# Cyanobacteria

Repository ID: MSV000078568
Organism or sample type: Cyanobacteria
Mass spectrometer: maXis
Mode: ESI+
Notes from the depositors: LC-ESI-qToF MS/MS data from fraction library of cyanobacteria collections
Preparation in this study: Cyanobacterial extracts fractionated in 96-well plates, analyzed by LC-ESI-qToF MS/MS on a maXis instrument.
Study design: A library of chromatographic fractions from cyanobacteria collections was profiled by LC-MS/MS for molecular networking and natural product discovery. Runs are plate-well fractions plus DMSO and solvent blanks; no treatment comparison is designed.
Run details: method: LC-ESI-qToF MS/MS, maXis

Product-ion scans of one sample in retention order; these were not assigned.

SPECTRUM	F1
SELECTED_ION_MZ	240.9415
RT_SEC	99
• 141.0304 | 88
• 162.0437 | 80
• 162.9718 | 999
• 164.9655 | 127
• 165.0891 | 70
• 171.1160 | 84
• 180.9825 | 519
• 181.0829 | 66
• 181.1016 | 69
• 182.9755 | 72
• 182.9997 | 84
• 204.1052 | 70
• 239.0920 | 72
• 239.2305 | 122

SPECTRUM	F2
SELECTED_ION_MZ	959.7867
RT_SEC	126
• 252.1160 | 566
• 458.8628 | 622
• 728.8674 | 633
• 733.7425 | 566
• 749.8595 | 544
• 752.6682 | 999
• 795.7210 | 722
• 801.2650 | 544
• 813.6304 | 566
• 827.8701 | 555
• 852.9327 | 611
• 866.3098 | 555
• 872.2468 | 555
• 906.3884 | 588

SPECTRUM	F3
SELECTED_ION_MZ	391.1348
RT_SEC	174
• 78.0032 | 121
• 89.9122 | 153
• 149.0235 | 182
• 215.1146 | 119
• 215.1409 | 135
• 225.0440 | 121
• 227.0963 | 189
• 231.8375 | 121
• 349.2349 | 144
• 357.2077 | 123
• 362.3632 | 126
• 375.2441 | 173
• 389.1808 | 153
• 389.2493 | 999

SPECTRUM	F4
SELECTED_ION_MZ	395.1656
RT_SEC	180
• 136.0815 | 141
• 167.0620 | 138
• 168.1021 | 141
• 171.0794 | 159
• 179.0689 | 263
• 197.0685 | 159
• 212.0234 | 141
• 246.0926 | 166
• 306.1847 | 172
• 349.1566 | 161
• 359.1987 | 164
• 392.2108 | 219
• 393.1268 | 182
• 393.2215 | 999

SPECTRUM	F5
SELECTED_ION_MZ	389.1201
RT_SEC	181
• 131.0844 | 605
• 136.9775 | 514
• 148.9846 | 454
• 149.0218 | 999
• 157.0497 | 469
• 201.1467 | 635
• 221.1003 | 492
• 233.0509 | 749
• 303.1181 | 923
• 313.9701 | 446
• 332.0419 | 477
• 353.1837 | 454
• 374.2050 | 643
• 387.1432 | 954

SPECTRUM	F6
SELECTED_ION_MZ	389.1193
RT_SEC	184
• 149.0209 | 999
• 156.8877 | 432
• 166.0754 | 503
• 190.1006 | 418
• 209.1130 | 553
• 216.0757 | 439
• 308.8576 | 432
• 308.9733 | 531
• 322.8963 | 418
• 325.1492 | 574
• 327.1532 | 453
• 340.2720 | 489
• 387.1863 | 964
• 387.2212 | 503

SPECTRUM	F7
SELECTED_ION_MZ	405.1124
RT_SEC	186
• 91.0555 | 363
• 99.9354 | 335
• 153.0904 | 323
• 251.1156 | 352
• 289.1320 | 346
• 333.1744 | 414
• 339.1867 | 329
• 343.1831 | 834
• 357.1966 | 488
• 361.1581 | 369
• 371.1812 | 375
• 388.1932 | 721
• 403.1731 | 999
• 403.2053 | 636

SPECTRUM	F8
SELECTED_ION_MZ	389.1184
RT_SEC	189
• 113.1368 | 166
• 136.9778 | 153
• 139.1158 | 158
• 167.0307 | 229
• 183.0777 | 158
• 207.0968 | 258
• 240.1545 | 153
• 252.1507 | 168
• 343.1900 | 153
• 345.1659 | 245
• 347.1873 | 150
• 371.1885 | 197
• 371.2230 | 260
• 387.1729 | 999

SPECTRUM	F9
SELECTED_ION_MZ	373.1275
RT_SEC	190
• 123.0422 | 999
• 187.0703 | 620
• 195.0959 | 537
• 220.1191 | 537
• 232.1375 | 527
• 249.1463 | 629
• 271.1796 | 573
• 289.1780 | 842
• 307.1908 | 490
• 311.1628 | 749
• 326.1331 | 527
• 329.0827 | 786
• 350.2060 | 481
• 371.1863 | 481

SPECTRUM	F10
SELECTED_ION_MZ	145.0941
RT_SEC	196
• 97.9935 | 455
• 103.0745 | 403
• 103.9533 | 999
• 104.0075 | 394
• 105.9786 | 267
• 107.0886 | 319
• 109.1004 | 263
• 114.9857 | 225
• 115.0710 | 239
• 116.0037 | 253
• 116.9097 | 258
• 117.0906 | 741
• 121.9634 | 615
• 127.1047 | 239

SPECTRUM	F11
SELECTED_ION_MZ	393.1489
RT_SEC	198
• 133.1036 | 216
• 149.0216 | 362
• 159.0968 | 298
• 182.0854 | 250
• 199.1156 | 253
• 216.1048 | 213
• 219.0928 | 220
• 287.1470 | 250
• 309.1385 | 332
• 319.1384 | 317
• 357.2072 | 373
• 373.1930 | 265
• 390.2001 | 268
• 391.2054 | 999

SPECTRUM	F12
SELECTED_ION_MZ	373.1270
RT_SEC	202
• 121.1090 | 85
• 137.0641 | 84
• 161.0950 | 102
• 169.0996 | 159
• 179.0642 | 90
• 199.1343 | 81
• 222.1520 | 79
• 239.0797 | 82
• 245.1085 | 124
• 273.1526 | 95
• 281.1422 | 81
• 293.1482 | 137
• 331.2177 | 145
• 371.1816 | 999

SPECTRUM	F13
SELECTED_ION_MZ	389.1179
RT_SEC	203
• 149.0221 | 263
• 176.9723 | 133
• 185.1460 | 130
• 197.0912 | 150
• 219.0961 | 178
• 289.1727 | 137
• 313.1531 | 126
• 319.0396 | 135
• 329.2057 | 126
• 341.0951 | 137
• 343.1520 | 137
• 346.3889 | 120
• 386.1979 | 122
• 387.1753 | 999

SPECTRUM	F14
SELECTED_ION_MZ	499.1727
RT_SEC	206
• 127.1483 | 115
• 198.1177 | 107
• 215.9707 | 117
• 247.1553 | 103
• 251.1252 | 109
• 287.1731 | 125
• 301.1787 | 157
• 379.1901 | 133
• 441.2866 | 113
• 459.1959 | 101
• 467.2328 | 253
• 481.2568 | 115
• 496.2389 | 151
• 497.2509 | 999

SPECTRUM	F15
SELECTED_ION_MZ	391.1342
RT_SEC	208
• 124.1263 | 111
• 149.0261 | 231
• 157.1098 | 115
• 203.0578 | 115
• 210.1389 | 115
• 213.0884 | 127
• 270.1063 | 115
• 271.1472 | 107
• 309.1414 | 119
• 317.1716 | 117
• 327.1682 | 111
• 371.2342 | 131
• 375.2177 | 144
• 389.1946 | 999

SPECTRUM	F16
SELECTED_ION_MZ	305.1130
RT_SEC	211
• 109.0994 | 491
• 113.0607 | 508
• 147.1156 | 491
• 195.0822 | 508
• 209.1315 | 491
• 219.1314 | 474
• 237.0006 | 474
• 241.1888 | 663
• 245.0751 | 999
• 246.0803 | 637
• 256.1031 | 517
• 285.0324 | 500
• 287.1945 | 560
• 303.1418 | 491

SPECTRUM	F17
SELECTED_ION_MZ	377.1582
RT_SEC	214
• 135.1246 | 340
• 145.0967 | 292
• 159.1212 | 324
• 171.0769 | 270
• 172.9349 | 254
• 181.0962 | 254
• 220.1081 | 297
• 222.1163 | 265
• 250.1452 | 308
• 309.0220 | 292
• 317.1999 | 286
• 359.2186 | 356
• 374.1732 | 259
• 375.2133 | 999

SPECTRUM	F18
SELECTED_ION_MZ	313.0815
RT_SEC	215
• 159.1136 | 999
• 161.0976 | 867
• 172.9479 | 749
• 180.9943 | 749
• 182.0667 | 764
• 192.9838 | 808
• 215.0561 | 955
• 233.1905 | 749
• 234.0665 | 867
• 240.1575 | 779
• 247.1335 | 984
• 248.2448 | 794
• 266.9808 | 896
• 292.9641 | 838

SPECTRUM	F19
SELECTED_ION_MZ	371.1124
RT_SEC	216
• 143.9972 | 275
• 184.0860 | 275
• 199.1327 | 319
• 231.1503 | 373
• 236.1351 | 297
• 243.0959 | 292
• 268.2631 | 540
• 273.1801 | 513
• 287.1560 | 335
• 291.1995 | 389
• 319.2277 | 275
• 328.8301 | 281
• 357.1400 | 275
• 369.1682 | 999

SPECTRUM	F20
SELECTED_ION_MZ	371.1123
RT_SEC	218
• 135.1153 | 163
• 171.1419 | 206
• 222.1311 | 251
• 227.1442 | 170
• 234.0923 | 170
• 268.1766 | 166
• 268.2612 | 450
• 280.0321 | 173
• 313.1455 | 166
• 314.0864 | 186
• 320.6619 | 166
• 353.1986 | 189
• 369.1656 | 999
• 369.2971 | 170

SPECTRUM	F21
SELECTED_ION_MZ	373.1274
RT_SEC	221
• 127.0718 | 76
• 177.0833 | 78
• 193.1275 | 76
• 195.1042 | 82
• 225.0736 | 79
• 238.0222 | 78
• 268.2646 | 81
• 291.1347 | 78
• 295.1298 | 230
• 299.1988 | 82
• 332.6802 | 88
• 352.0066 | 84
• 369.3008 | 87
• 371.1805 | 999

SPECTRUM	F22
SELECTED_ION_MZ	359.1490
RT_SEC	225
• 107.0577 | 514
• 188.0978 | 554
• 188.1497 | 475
• 189.1308 | 633
• 200.0970 | 564
• 220.9288 | 484
• 224.0362 | 534
• 237.1606 | 514
• 238.0869 | 643
• 297.1799 | 514
• 343.1884 | 514
• 351.1600 | 514
• 357.1647 | 890
• 357.1999 | 999

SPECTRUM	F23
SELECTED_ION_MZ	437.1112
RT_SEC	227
• 125.0946 | 351
• 207.9954 | 419
• 293.1313 | 351
• 301.2160 | 397
• 305.1344 | 381
• 327.1618 | 389
• 353.1204 | 397
• 359.2153 | 831
• 360.2114 | 458
• 364.9967 | 374
• 375.1825 | 481
• 377.1661 | 419
• 435.2353 | 999
• 435.2804 | 366

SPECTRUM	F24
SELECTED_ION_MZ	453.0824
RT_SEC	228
• 189.0078 | 876
• 193.1721 | 806
• 225.1247 | 824
• 233.0815 | 894
• 233.2942 | 824
• 267.0970 | 841
• 270.2926 | 981
• 297.9272 | 963
• 310.1006 | 999
• 347.9497 | 841
• 363.2086 | 894
• 372.1978 | 911
• 373.2311 | 841
• 450.2684 | 824

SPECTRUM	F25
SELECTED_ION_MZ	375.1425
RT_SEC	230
• 109.0606 | 212
• 147.0432 | 212
• 153.0608 | 221
• 209.1160 | 216
• 220.9451 | 234
• 277.9650 | 221
• 285.1808 | 229
• 291.1655 | 243
• 296.0684 | 257
• 297.1375 | 221
• 299.8740 | 234
• 303.9052 | 257
• 329.0539 | 229
• 373.1968 | 999

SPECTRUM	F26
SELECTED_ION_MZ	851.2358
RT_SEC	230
• 209.1102 | 44
• 271.0945 | 36
• 359.1207 | 41
• 422.2110 | 34
• 425.2173 | 56
• 437.1926 | 999
• 438.1950 | 237
• 439.1488 | 38
• 439.1965 | 102
• 440.2002 | 33
• 441.2027 | 35
• 453.1693 | 62
• 453.2031 | 35
• 538.1223 | 35

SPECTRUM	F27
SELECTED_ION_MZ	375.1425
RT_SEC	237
• 172.0334 | 84
• 189.1264 | 79
• 242.0918 | 88
• 245.1198 | 106
• 249.0450 | 84
• 251.9171 | 78
• 256.9093 | 78
• 287.1594 | 108
• 289.1759 | 103
• 310.3527 | 85
• 340.1951 | 79
• 355.6600 | 85
• 373.1977 | 999
• 373.2634 | 195

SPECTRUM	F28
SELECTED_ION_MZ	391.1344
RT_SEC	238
• 147.0370 | 500
• 149.0223 | 602
• 192.1069 | 684
• 248.9198 | 438
• 287.1631 | 698
• 289.1379 | 999
• 290.1427 | 712
• 293.1657 | 657
• 315.1519 | 438
• 387.1758 | 842
• 388.1974 | 513
• 389.1941 | 602
• 389.2442 | 486
• 389.2560 | 568

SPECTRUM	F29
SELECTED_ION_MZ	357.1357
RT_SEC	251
• 161.0928 | 999
• 220.9413 | 455
• 231.1051 | 473
• 241.0096 | 437
• 273.1889 | 455
• 276.1932 | 518
• 279.1873 | 740
• 281.9269 | 500
• 288.7060 | 482
• 291.1633 | 518
• 301.0676 | 473
• 301.2057 | 437
• 305.2318 | 446
• 354.3218 | 455

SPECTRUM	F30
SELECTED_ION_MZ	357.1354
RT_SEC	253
• 185.0919 | 613
• 212.0818 | 579
• 220.9384 | 624
• 225.1607 | 590
• 250.1613 | 613
• 265.0516 | 624
• 279.9594 | 681
• 291.1521 | 579
• 302.9628 | 852
• 315.2023 | 568
• 316.1497 | 681
• 326.1049 | 568
• 355.1803 | 931
• 355.2720 | 999

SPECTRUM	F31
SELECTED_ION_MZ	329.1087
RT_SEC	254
• 157.1049 | 462
• 189.0845 | 438
• 212.0963 | 446
• 241.2107 | 405
• 242.1046 | 628
• 249.1449 | 545
• 260.9857 | 454
• 285.2797 | 999
• 289.1391 | 561
• 303.2504 | 446
• 306.1575 | 495
• 319.2602 | 471
• 326.2702 | 528
• 327.2259 | 710

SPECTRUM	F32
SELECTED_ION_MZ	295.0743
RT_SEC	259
• 135.0803 | 751
• 149.1014 | 481
• 160.1325 | 999
• 162.0388 | 436
• 173.1027 | 436
• 177.0439 | 571
• 180.9840 | 383
• 225.0771 | 406
• 235.0513 | 436
• 252.3186 | 466
• 257.2446 | 383
• 293.1249 | 383
• 293.2076 | 744
• 293.2397 | 954

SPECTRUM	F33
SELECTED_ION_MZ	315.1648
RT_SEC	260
• 105.0700 | 324
• 145.0990 | 365
• 149.0673 | 345
• 149.0940 | 345
• 183.1371 | 351
• 223.0605 | 586
• 224.0601 | 351
• 225.1635 | 351
• 237.1086 | 358
• 249.1613 | 358
• 269.1586 | 338
• 275.1063 | 365
• 282.0472 | 338
• 313.2060 | 999

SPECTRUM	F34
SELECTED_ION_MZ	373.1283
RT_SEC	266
• 131.0524 | 846
• 181.0773 | 999
• 201.0888 | 694
• 220.9378 | 791
• 252.1695 | 846
• 288.9152 | 791
• 294.1812 | 777
• 294.2154 | 736
• 303.0349 | 721
• 304.0298 | 763
• 305.9236 | 819
• 315.1910 | 736
• 321.1929 | 929
• 371.1819 | 985

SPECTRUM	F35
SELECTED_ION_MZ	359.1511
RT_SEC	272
• 115.0370 | 173
• 140.1397 | 170
• 160.9715 | 150
• 220.9304 | 288
• 228.8179 | 147
• 265.9268 | 147
• 269.0574 | 167
• 279.1607 | 150
• 281.1590 | 144
• 283.1644 | 144
• 297.1891 | 150
• 328.2569 | 157
• 357.1520 | 147
• 357.2021 | 999

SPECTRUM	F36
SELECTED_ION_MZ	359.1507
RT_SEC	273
• 134.9905 | 227
• 148.0390 | 202
• 156.9875 | 215
• 157.9013 | 206
• 181.0989 | 194
• 229.7518 | 202
• 257.1454 | 186
• 258.0236 | 194
• 285.1466 | 177
• 288.9177 | 210
• 316.1706 | 215
• 357.2030 | 999
• 357.2545 | 223
• 357.4109 | 198

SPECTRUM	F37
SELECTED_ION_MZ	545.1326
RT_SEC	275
• 185.0917 | 364
• 213.0522 | 999
• 229.0436 | 327
• 231.0566 | 421
• 251.1029 | 427
• 255.0557 | 559
• 269.0802 | 364
• 314.1042 | 383
• 337.0682 | 358
• 359.2301 | 320
• 441.0189 | 327
• 465.2588 | 590
• 507.4882 | 383
• 543.2467 | 396

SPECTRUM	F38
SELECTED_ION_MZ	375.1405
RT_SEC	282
• 159.2039 | 91
• 175.0739 | 83
• 187.0716 | 91
• 292.0214 | 84
• 293.1105 | 95
• 297.1715 | 91
• 302.9170 | 101
• 313.1736 | 152
• 329.1530 | 95
• 331.1793 | 98
• 353.2358 | 91
• 357.2035 | 125
• 373.1990 | 999
• 373.2651 | 91

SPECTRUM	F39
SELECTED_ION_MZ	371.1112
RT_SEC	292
• 103.9979 | 588
• 107.0495 | 635
• 113.9341 | 646
• 149.0600 | 646
• 183.0644 | 576
• 199.1328 | 623
• 207.1669 | 658
• 214.9163 | 635
• 231.1474 | 635
• 274.9578 | 846
• 327.1547 | 999
• 334.2577 | 600
• 345.2012 | 705
• 369.3026 | 612

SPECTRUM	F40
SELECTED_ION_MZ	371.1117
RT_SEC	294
• 113.0566 | 777
• 137.0957 | 819
• 144.9828 | 763
• 147.1181 | 708
• 165.0669 | 680
• 187.1478 | 694
• 194.9129 | 763
• 218.1225 | 735
• 285.1268 | 680
• 294.9024 | 722
• 332.8116 | 722
• 362.1630 | 694
• 369.1925 | 722
• 369.2978 | 999

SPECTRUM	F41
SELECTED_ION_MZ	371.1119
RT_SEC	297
• 91.0555 | 825
• 116.0895 | 967
• 120.0939 | 730
• 121.0334 | 777
• 144.0739 | 888
• 164.1505 | 825
• 232.9269 | 920
• 276.9811 | 809
• 284.0628 | 746
• 287.1194 | 999
• 297.1826 | 761
• 344.0897 | 777
• 369.1818 | 999
• 369.3000 | 999

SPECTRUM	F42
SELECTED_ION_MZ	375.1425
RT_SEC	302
• 107.0474 | 165
• 111.1498 | 139
• 191.1061 | 144
• 220.9494 | 139
• 245.1104 | 142
• 277.0818 | 554
• 319.0916 | 260
• 331.1868 | 216
• 334.8979 | 150
• 335.1638 | 150
• 341.0653 | 176
• 373.1143 | 142
• 373.1926 | 999
• 373.2699 | 165

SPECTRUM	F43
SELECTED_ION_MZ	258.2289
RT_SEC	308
• 133.0855 | 500
• 137.0936 | 534
• 173.0555 | 568
• 189.1610 | 556
• 190.1667 | 500
• 203.0833 | 613
• 204.1364 | 534
• 215.1060 | 681
• 215.9239 | 522
• 239.1501 | 522
• 240.1054 | 556
• 240.1404 | 534
• 256.2596 | 636
• 256.3017 | 999

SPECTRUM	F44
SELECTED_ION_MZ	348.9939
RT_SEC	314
• 161.1129 | 515
• 187.1141 | 596
• 191.0664 | 757
• 195.1045 | 515
• 213.1261 | 535
• 231.1394 | 999
• 271.1714 | 525
• 283.1176 | 615
• 289.1219 | 555
• 300.9101 | 515
• 305.2875 | 515
• 309.1377 | 979
• 323.2400 | 535
• 347.2577 | 747

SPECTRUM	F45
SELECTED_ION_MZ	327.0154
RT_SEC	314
• 105.0680 | 399
• 151.0587 | 382
• 152.0600 | 921
• 153.0681 | 843
• 154.0669 | 382
• 168.0544 | 660
• 171.0901 | 530
• 175.0161 | 374
• 204.0399 | 399
• 211.1351 | 374
• 229.0964 | 625
• 251.0460 | 999
• 273.0738 | 460
• 325.1544 | 426

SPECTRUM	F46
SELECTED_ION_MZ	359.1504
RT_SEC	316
• 131.0869 | 510
• 140.9314 | 560
• 171.1162 | 479
• 196.1232 | 419
• 217.0805 | 469
• 223.1261 | 399
• 227.8920 | 409
• 255.0060 | 449
• 275.1627 | 610
• 280.0793 | 439
• 295.1656 | 429
• 331.2236 | 570
• 336.6632 | 619
• 357.2009 | 999

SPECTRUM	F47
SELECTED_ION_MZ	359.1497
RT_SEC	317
• 179.1418 | 317
• 185.0677 | 311
• 195.1575 | 341
• 203.1799 | 341
• 214.0890 | 323
• 277.1773 | 749
• 279.1877 | 500
• 282.9037 | 372
• 288.9160 | 299
• 289.1562 | 359
• 295.0906 | 323
• 315.9272 | 341
• 343.2147 | 292
• 357.1989 | 999

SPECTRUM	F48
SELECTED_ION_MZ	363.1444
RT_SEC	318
• 138.9985 | 169
• 187.0732 | 202
• 213.1231 | 294
• 237.0809 | 175
• 259.2204 | 185
• 275.0468 | 159
• 276.8946 | 152
• 293.0428 | 165
• 294.1303 | 155
• 297.9132 | 182
• 301.7791 | 202
• 343.0933 | 179
• 344.2331 | 271
• 361.2343 | 999

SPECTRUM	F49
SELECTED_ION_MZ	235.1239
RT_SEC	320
• 101.0503 | 293
• 136.9766 | 256
• 137.0907 | 251
• 147.0551 | 251
• 165.9370 | 288
• 179.1060 | 999
• 180.1067 | 419
• 187.0512 | 256
• 196.0893 | 314
• 199.1607 | 256
• 201.1001 | 356
• 219.1460 | 408
• 220.1368 | 251
• 233.1136 | 335

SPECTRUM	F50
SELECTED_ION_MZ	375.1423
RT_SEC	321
• 185.0538 | 106
• 236.9194 | 111
• 249.1487 | 106
• 287.1270 | 146
• 301.1890 | 111
• 319.1922 | 196
• 329.1703 | 536
• 330.1694 | 317
• 342.2054 | 106
• 357.2604 | 106
• 358.2119 | 104
• 359.0453 | 106
• 373.1527 | 104
• 373.1950 | 999

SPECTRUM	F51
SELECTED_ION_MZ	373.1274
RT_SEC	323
• 110.0367 | 96
• 154.0471 | 88
• 179.1096 | 100
• 192.9371 | 88
• 238.1147 | 92
• 261.1462 | 100
• 279.1623 | 109
• 287.1205 | 114
• 301.1732 | 119
• 329.1708 | 999
• 330.1697 | 323
• 357.1927 | 135
• 358.2039 | 138
• 371.1666 | 159

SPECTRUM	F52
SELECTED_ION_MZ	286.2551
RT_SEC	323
• 145.0162 | 727
• 159.9809 | 666
• 167.9501 | 590
• 174.1014 | 696
• 187.0406 | 727
• 200.0295 | 742
• 207.0638 | 757
• 209.0730 | 621
• 210.0725 | 666
• 216.1169 | 999
• 217.1478 | 651
• 259.1084 | 681
• 278.9413 | 711
• 283.1276 | 787

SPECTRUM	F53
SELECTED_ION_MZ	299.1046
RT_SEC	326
• 96.0552 | 666
• 149.0284 | 999
• 157.0200 | 727
• 166.9717 | 787
• 169.1591 | 727
• 174.9900 | 727
• 181.0979 | 651
• 223.0981 | 727
• 237.9243 | 681
• 239.2305 | 666
• 252.1667 | 908
• 257.0498 | 848
• 257.2375 | 984
• 283.1744 | 969

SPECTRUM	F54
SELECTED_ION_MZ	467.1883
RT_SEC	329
• 178.1652 | 126
• 263.0497 | 117
• 301.2128 | 247
• 306.1081 | 112
• 322.1600 | 124
• 347.1814 | 128
• 365.1798 | 112
• 391.2118 | 112
• 401.2099 | 110
• 431.8486 | 137
• 442.1641 | 140
• 449.2571 | 222
• 464.2423 | 126
• 465.2601 | 999

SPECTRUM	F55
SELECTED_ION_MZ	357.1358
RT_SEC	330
• 151.0392 | 391
• 153.0929 | 412
• 168.0946 | 474
• 177.1180 | 453
• 263.9383 | 505
• 288.9123 | 443
• 299.1649 | 422
• 303.2502 | 391
• 317.1516 | 402
• 329.1769 | 402
• 337.1561 | 484
• 354.6890 | 422
• 355.1883 | 999
• 355.2401 | 495

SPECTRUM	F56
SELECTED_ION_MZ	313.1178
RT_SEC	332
• 88.9057 | 630
• 143.9878 | 600
• 150.1114 | 738
• 183.1264 | 846
• 188.1089 | 692
• 194.0332 | 860
• 195.1379 | 999
• 209.1335 | 676
• 237.1271 | 645
• 237.9797 | 600
• 242.1199 | 661
• 271.0620 | 676
• 283.1210 | 676
• 295.0698 | 600

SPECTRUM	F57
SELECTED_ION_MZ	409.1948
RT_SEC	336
• 107.0831 | 724
• 123.0459 | 427
• 149.1501 | 427
• 151.1103 | 999
• 173.0939 | 420
• 175.0734 | 688
• 189.0900 | 449
• 201.0917 | 811
• 211.0690 | 623
• 217.1928 | 550
• 232.1320 | 507
• 257.1519 | 724
• 274.0022 | 420
• 391.2637 | 840

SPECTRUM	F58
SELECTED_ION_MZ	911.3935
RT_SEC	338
• 301.2114 | 107
• 315.2269 | 45
• 467.2758 | 999
• 468.2785 | 382
• 469.2814 | 125

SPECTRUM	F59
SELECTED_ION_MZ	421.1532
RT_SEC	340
• 145.0473 | 761
• 147.0359 | 699
• 149.1352 | 999
• 187.1493 | 637
• 213.0736 | 699
• 224.9186 | 662
• 229.1188 | 637
• 235.0967 | 662
• 256.1444 | 749
• 271.2288 | 774
• 292.1067 | 637
• 342.2681 | 662
• 376.2236 | 712
• 419.2274 | 649

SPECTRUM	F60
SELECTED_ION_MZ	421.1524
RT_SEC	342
• 123.0776 | 425
• 146.9973 | 391
• 243.1053 | 466
• 277.1031 | 524
• 303.1390 | 766
• 310.9033 | 383
• 321.1419 | 999
• 361.1484 | 475
• 365.1944 | 491
• 372.8889 | 475
• 372.9157 | 391
• 405.1896 | 391
• 409.7363 | 441
• 419.1767 | 524

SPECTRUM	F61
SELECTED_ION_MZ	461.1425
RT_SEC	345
• 109.0994 | 542
• 175.0740 | 283
• 201.0853 | 539
• 201.1617 | 280
• 203.1775 | 323
• 217.1911 | 271
• 233.1510 | 801
• 243.2054 | 292
• 275.2320 | 268
• 389.1817 | 268
• 429.2026 | 585
• 430.2018 | 387
• 459.2118 | 999
• 459.2666 | 283

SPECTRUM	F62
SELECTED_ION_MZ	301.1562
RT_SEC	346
• 153.0535 | 535
• 161.0624 | 642
• 174.0725 | 666
• 175.1453 | 607
• 218.1664 | 773
• 225.1265 | 571
• 240.1084 | 678
• 260.1182 | 844
• 269.9230 | 607
• 283.2827 | 690
• 285.2912 | 595
• 298.3531 | 595
• 299.1904 | 832
• 299.2198 | 999

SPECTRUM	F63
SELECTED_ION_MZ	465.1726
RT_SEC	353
• 109.0992 | 316
• 161.1354 | 294
• 175.1482 | 311
• 191.0536 | 339
• 205.0697 | 278
• 282.9396 | 283
• 344.1735 | 289
• 364.1603 | 278
• 364.2135 | 355
• 374.1959 | 305
• 381.1213 | 278
• 385.1992 | 322
• 426.8472 | 272
• 463.2469 | 999

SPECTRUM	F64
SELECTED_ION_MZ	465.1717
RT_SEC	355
• 257.1579 | 254
• 268.2971 | 224
• 279.1270 | 220
• 283.1808 | 368
• 332.9379 | 250
• 396.1760 | 275
• 397.7379 | 224
• 399.2037 | 267
• 400.1902 | 229
• 404.8969 | 224
• 436.2053 | 207
• 447.2483 | 224
• 463.2449 | 770
• 463.2724 | 999

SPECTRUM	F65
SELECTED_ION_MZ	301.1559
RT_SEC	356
• 107.0432 | 131
• 187.0784 | 157
• 199.8829 | 131
• 223.0988 | 151
• 224.0836 | 151
• 225.1512 | 142
• 229.1126 | 136
• 241.1105 | 139
• 243.1702 | 177
• 253.1310 | 139
• 258.2809 | 218
• 298.8065 | 145
• 299.0817 | 136
• 299.1956 | 999

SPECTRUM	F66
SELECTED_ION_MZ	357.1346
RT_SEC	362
• 139.0314 | 615
• 151.0611 | 615
• 155.1034 | 653
• 181.0990 | 692
• 273.1526 | 563
• 277.1033 | 640
• 315.1490 | 602
• 315.1808 | 615
• 338.1797 | 563
• 348.1761 | 563
• 355.0562 | 602
• 355.1826 | 999
• 355.2972 | 653
• 357.1400 | 653

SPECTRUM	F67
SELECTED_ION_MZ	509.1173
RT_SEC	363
• 187.1140 | 94
• 248.0664 | 94
• 277.0824 | 999
• 278.0861 | 266
• 279.0863 | 103
• 287.2842 | 97
• 291.1011 | 123
• 319.0911 | 446
• 320.0918 | 180
• 335.1269 | 209
• 377.1360 | 189
• 435.1800 | 106
• 459.0208 | 92
• 507.3232 | 227

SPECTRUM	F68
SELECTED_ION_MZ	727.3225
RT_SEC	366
• 161.1383 | 576
• 165.1257 | 564
• 277.1829 | 564
• 357.1974 | 999
• 391.2062 | 552
• 468.2863 | 588
• 489.2023 | 588
• 509.2206 | 752
• 547.7944 | 623
• 671.7275 | 611
• 694.8515 | 682
• 723.1852 | 728
• 723.5098 | 975
• 724.5189 | 705

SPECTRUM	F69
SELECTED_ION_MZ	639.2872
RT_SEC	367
• 141.0518 | 707
• 149.0576 | 753
• 152.8616 | 999
• 187.0760 | 677
• 253.0745 | 799
• 291.1964 | 953
• 303.1961 | 692
• 324.0598 | 722
• 361.1866 | 769
• 376.0080 | 922
• 419.8923 | 846
• 447.9030 | 677
• 461.1039 | 861
• 467.2670 | 876

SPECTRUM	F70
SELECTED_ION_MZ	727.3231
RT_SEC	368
• 242.1232 | 666
• 283.1882 | 621
• 300.2157 | 636
• 329.2133 | 802
• 401.1471 | 636
• 410.2406 | 621
• 448.2529 | 727
• 466.1598 | 727
• 467.2758 | 999
• 520.2040 | 863
• 595.3069 | 651
• 631.9400 | 651
• 671.3516 | 681
• 725.3760 | 681

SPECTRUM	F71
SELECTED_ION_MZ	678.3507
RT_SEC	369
• 160.1221 | 846
• 175.0955 | 680
• 277.2162 | 735
• 291.2245 | 638
• 299.2133 | 930
• 343.2228 | 777
• 354.1424 | 749
• 357.1970 | 999
• 366.9195 | 791
• 369.2023 | 721
• 375.1329 | 638
• 402.2278 | 985
• 426.9965 | 652
• 460.2799 | 680

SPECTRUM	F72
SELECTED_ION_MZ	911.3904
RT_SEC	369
• 226.9528 | 55
• 251.9933 | 60
• 288.0912 | 54
• 301.2137 | 116
• 315.2292 | 206
• 329.2169 | 54
• 350.3445 | 54
• 416.7955 | 55
• 459.2218 | 53
• 465.2578 | 74
• 467.2748 | 999
• 468.2795 | 477
• 469.2786 | 177
• 470.2845 | 67

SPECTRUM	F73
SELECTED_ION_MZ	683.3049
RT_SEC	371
• 122.1390 | 716
• 173.0816 | 701
• 252.9952 | 776
• 287.1595 | 999
• 288.9121 | 701
• 293.2404 | 776
• 331.1689 | 820
• 389.2249 | 686
• 458.1089 | 716
• 511.8504 | 746
• 545.2774 | 746
• 548.8517 | 686
• 597.3146 | 880
• 617.6747 | 686

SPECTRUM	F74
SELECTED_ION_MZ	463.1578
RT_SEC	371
• 109.0745 | 658
• 113.9383 | 579
• 171.1030 | 579
• 195.1266 | 647
• 201.0905 | 976
• 201.1539 | 681
• 231.0959 | 908
• 261.2201 | 795
• 262.2212 | 636
• 301.2119 | 999
• 374.7201 | 579
• 409.2710 | 749
• 460.2835 | 636
• 461.2324 | 953

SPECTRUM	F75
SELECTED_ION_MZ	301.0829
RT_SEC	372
• 124.9924 | 449
• 189.0133 | 678
• 227.1775 | 468
• 227.2255 | 458
• 238.9691 | 532
• 241.1148 | 568
• 245.0724 | 724
• 250.1220 | 513
• 257.2387 | 614
• 258.2751 | 733
• 259.1245 | 495
• 265.1779 | 477
• 283.0708 | 449
• 299.1940 | 999

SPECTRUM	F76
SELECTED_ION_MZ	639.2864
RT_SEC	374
• 171.0563 | 452
• 236.1262 | 500
• 301.1747 | 480
• 362.2303 | 548
• 367.1403 | 452
• 381.1765 | 490
• 469.7363 | 538
• 485.2099 | 461
• 529.2466 | 557
• 534.2386 | 461
• 579.4028 | 480
• 635.4470 | 999
• 636.4493 | 913
• 636.8007 | 490

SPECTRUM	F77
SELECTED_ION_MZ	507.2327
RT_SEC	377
• 169.1178 | 830
• 186.0894 | 647
• 224.0900 | 717
• 243.1365 | 732
• 259.0220 | 675
• 277.0784 | 999
• 286.2331 | 647
• 333.1963 | 661
• 360.1058 | 661
• 365.1376 | 647
• 409.2811 | 830
• 449.2577 | 830
• 485.1749 | 717
• 491.3699 | 689

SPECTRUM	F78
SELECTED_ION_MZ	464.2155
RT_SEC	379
• 155.0692 | 347
• 176.0813 | 347
• 186.0878 | 340
• 197.0575 | 326
• 198.9726 | 333
• 201.1143 | 375
• 245.1540 | 340
• 252.9919 | 409
• 301.2150 | 999
• 315.2269 | 638
• 339.1682 | 347
• 347.1890 | 333
• 429.2365 | 645
• 462.2277 | 403

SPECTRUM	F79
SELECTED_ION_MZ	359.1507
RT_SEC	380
• 92.0588 | 200
• 124.9500 | 175
• 131.0890 | 172
• 179.9974 | 172
• 195.1239 | 165
• 198.1064 | 172
• 233.1574 | 168
• 251.1755 | 175
• 275.1558 | 168
• 309.1797 | 158
• 311.1912 | 168
• 339.7183 | 168
• 357.2029 | 999
• 357.2567 | 351

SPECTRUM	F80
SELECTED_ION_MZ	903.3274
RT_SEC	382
• 233.1476 | 209
• 249.0543 | 115
• 301.2162 | 82
• 302.2185 | 61
• 448.1853 | 61
• 459.0790 | 60
• 459.2120 | 999
• 460.2145 | 353
• 461.2222 | 191
• 462.2188 | 104
• 462.2424 | 78
• 463.2384 | 77
• 467.2742 | 329
• 468.2724 | 113

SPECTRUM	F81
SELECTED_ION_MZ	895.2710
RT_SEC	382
• 227.0659 | 78
• 233.1482 | 201
• 233.1971 | 75
• 234.1444 | 48
• 249.0498 | 120
• 348.8970 | 61
• 431.2156 | 51
• 449.1631 | 48
• 449.2573 | 48
• 459.2126 | 999
• 460.2155 | 352
• 461.2246 | 99
• 465.2562 | 47
• 469.2708 | 74

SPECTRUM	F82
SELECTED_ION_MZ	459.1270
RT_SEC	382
• 109.1001 | 66
• 121.0674 | 42
• 161.1320 | 60
• 175.1531 | 38
• 227.0667 | 76
• 233.1496 | 999
• 234.1566 | 168
• 243.1201 | 61
• 249.0510 | 127
• 263.1616 | 52
• 315.1778 | 69
• 441.3295 | 45
• 457.2448 | 102
• 457.2728 | 40

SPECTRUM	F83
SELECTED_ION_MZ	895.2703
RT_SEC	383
• 163.0711 | 60
• 226.9644 | 66
• 233.1476 | 180
• 234.1546 | 72
• 249.0494 | 87
• 269.1389 | 69
• 321.1860 | 67
• 413.7860 | 62
• 421.1894 | 69
• 459.2125 | 999
• 460.2155 | 365
• 461.2384 | 171
• 467.2807 | 84
• 537.2318 | 72

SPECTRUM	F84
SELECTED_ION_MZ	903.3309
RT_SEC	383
• 233.1483 | 237
• 249.0532 | 63
• 301.2098 | 61
• 316.2378 | 67
• 459.2118 | 999
• 460.2137 | 344
• 461.2156 | 129
• 462.2309 | 86
• 463.2495 | 112
• 463.9135 | 69
• 465.2570 | 110
• 465.3014 | 53
• 467.2731 | 190
• 468.2760 | 121

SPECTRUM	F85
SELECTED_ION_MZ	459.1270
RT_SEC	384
• 136.0840 | 142
• 138.0665 | 94
• 149.1037 | 94
• 151.1100 | 110
• 233.1496 | 999
• 234.1547 | 168
• 239.0674 | 102
• 249.0474 | 162
• 250.0527 | 164
• 263.1613 | 133
• 275.1459 | 112
• 299.2015 | 201
• 315.1744 | 215
• 441.3223 | 345

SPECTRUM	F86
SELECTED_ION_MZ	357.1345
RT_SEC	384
• 90.9719 | 517
• 117.0647 | 517
• 141.0210 | 609
• 175.1111 | 792
• 204.0740 | 586
• 210.9906 | 540
• 218.0900 | 632
• 257.1200 | 551
• 288.9274 | 735
• 288.9595 | 609
• 301.1401 | 999
• 313.3079 | 540
• 315.1067 | 712
• 355.1806 | 735

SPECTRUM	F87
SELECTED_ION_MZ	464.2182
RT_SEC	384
• 147.1142 | 214
• 195.1795 | 254
• 201.0851 | 294
• 213.0874 | 222
• 243.2069 | 334
• 264.1355 | 222
• 301.2130 | 999
• 302.2204 | 403
• 337.1628 | 270
• 338.1248 | 250
• 377.1855 | 214
• 383.6862 | 262
• 449.2709 | 459
• 461.2202 | 238

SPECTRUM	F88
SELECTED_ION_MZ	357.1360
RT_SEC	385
• 99.0779 | 500
• 136.0817 | 457
• 181.0830 | 457
• 226.1350 | 393
• 276.7027 | 404
• 288.9126 | 308
• 297.0452 | 457
• 313.1706 | 500
• 341.2075 | 425
• 355.1888 | 999
• 355.2828 | 819

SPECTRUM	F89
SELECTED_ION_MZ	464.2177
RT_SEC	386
• 125.0546 | 323
• 127.0348 | 246
• 153.0531 | 232
• 156.0779 | 340
• 175.0690 | 282
• 203.1818 | 262
• 301.2141 | 999
• 302.2169 | 252
• 337.1561 | 212
• 409.2759 | 235
• 447.2407 | 474
• 449.2659 | 393
• 461.2253 | 363
• 462.2263 | 545

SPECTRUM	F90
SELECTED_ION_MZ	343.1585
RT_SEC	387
• 159.1163 | 843
• 171.1108 | 999
• 187.1439 | 625
• 203.0746 | 625
• 204.0143 | 625
• 225.1306 | 921
• 231.1594 | 749
• 257.1359 | 687
• 267.2067 | 718
• 274.1368 | 828
• 302.1733 | 828
• 327.2014 | 640
• 341.2325 | 890
• 341.2971 | 656

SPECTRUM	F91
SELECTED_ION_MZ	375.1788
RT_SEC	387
• 101.0024 | 637
• 161.0573 | 666
• 203.0605 | 739
• 272.1210 | 724
• 277.0833 | 681
• 279.2238 | 695
• 293.2063 | 623
• 302.0315 | 739
• 309.8517 | 594
• 315.6684 | 594
• 333.2906 | 637
• 355.3336 | 666
• 365.1716 | 695
• 373.1862 | 999
